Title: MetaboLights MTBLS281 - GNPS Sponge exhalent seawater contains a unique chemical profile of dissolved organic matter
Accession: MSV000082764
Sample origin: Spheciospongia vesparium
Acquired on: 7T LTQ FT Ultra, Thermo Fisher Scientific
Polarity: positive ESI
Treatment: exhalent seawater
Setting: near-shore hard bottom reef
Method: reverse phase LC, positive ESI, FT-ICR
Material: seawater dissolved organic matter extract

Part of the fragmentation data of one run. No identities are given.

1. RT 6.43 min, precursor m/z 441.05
[369.070,4]  [379.220,7]  [380.182,7]  [381.134,4]  [394.085,8]  [395.077,15]  [396.120,18]  [397.144,16]  [404.006,9]  [405.071,21]  [408.116,4]  [412.172,4]  [422.176,93]  [423.051,100]  [424.146,21]

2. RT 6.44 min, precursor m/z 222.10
[87.925,27]  [101.954,4]  [116.021,4]  [130.029,17]  [148.032,100]  [162.008,7]  [176.108,5]  [180.009,10]  [203.118,6]  [204.010,50]

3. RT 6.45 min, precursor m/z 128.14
[71.935,8]  [82.945,45]  [85.900,26]  [86.999,4]  [95.972,7]  [99.961,24]  [109.920,25]  [110.971,100]

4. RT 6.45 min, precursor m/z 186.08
[98.054,4]  [112.050,5]  [117.964,4]  [125.927,30]  [126.962,8]  [137.944,13]  [140.000,14]  [142.006,11]  [144.027,36]  [154.082,11]  [158.171,9]  [168.062,100]  [169.069,6]

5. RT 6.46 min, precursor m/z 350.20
[264.143,4]  [286.194,4]  [288.287,6]  [289.179,5]  [290.214,11]  [292.157,12]  [304.176,16]  [305.207,12]  [306.151,18]  [307.226,8]  [314.217,11]  [315.008,6]  [318.116,6]  [331.229,8]  [332.114,100]  [333.089,33]

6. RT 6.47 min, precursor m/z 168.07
[125.941,100]  [139.997,7]  [149.949,30]  [168.070,26]

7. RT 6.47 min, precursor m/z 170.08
[98.006,4]  [108.998,5]  [109.885,13]  [111.009,7]  [124.093,9]  [127.981,100]  [137.996,4]  [142.049,17]  [152.009,73]  [153.035,16]

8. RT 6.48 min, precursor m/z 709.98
[342.370,7]  [402.168,13]  [426.155,8]  [491.180,8]  [516.725,10]  [531.387,9]  [557.057,8]  [583.122,11]  [594.565,8]  [647.004,11]  [647.699,10]  [656.185,12]  [665.313,20]  [666.249,18]  [668.607,9]  [673.177,22]  [674.179,25]  [678.556,19]  [680.970,10]  [691.229,100]  [692.159,99]  [693.109,27]

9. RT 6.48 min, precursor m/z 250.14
[190.087,5]  [204.082,7]  [215.047,8]  [222.014,4]  [231.038,57]  [232.060,100]  [233.058,9]

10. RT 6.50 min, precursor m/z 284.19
[95.906,5]  [139.985,13]  [158.065,100]  [170.039,13]  [212.022,4]  [222.175,4]  [224.231,12]  [238.198,13]  [239.182,5]  [240.181,10]  [241.138,4]  [242.119,8]  [248.096,14]  [252.169,7]  [256.182,8]  [265.253,4]  [266.116,97]  [267.046,14]

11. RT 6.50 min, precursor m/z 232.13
[186.005,5]  [190.025,5]  [201.047,100]  [204.053,5]  [214.044,19]  [232.128,34]

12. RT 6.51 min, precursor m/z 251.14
[205.091,6]  [232.082,10]  [233.054,100]  [234.062,5]
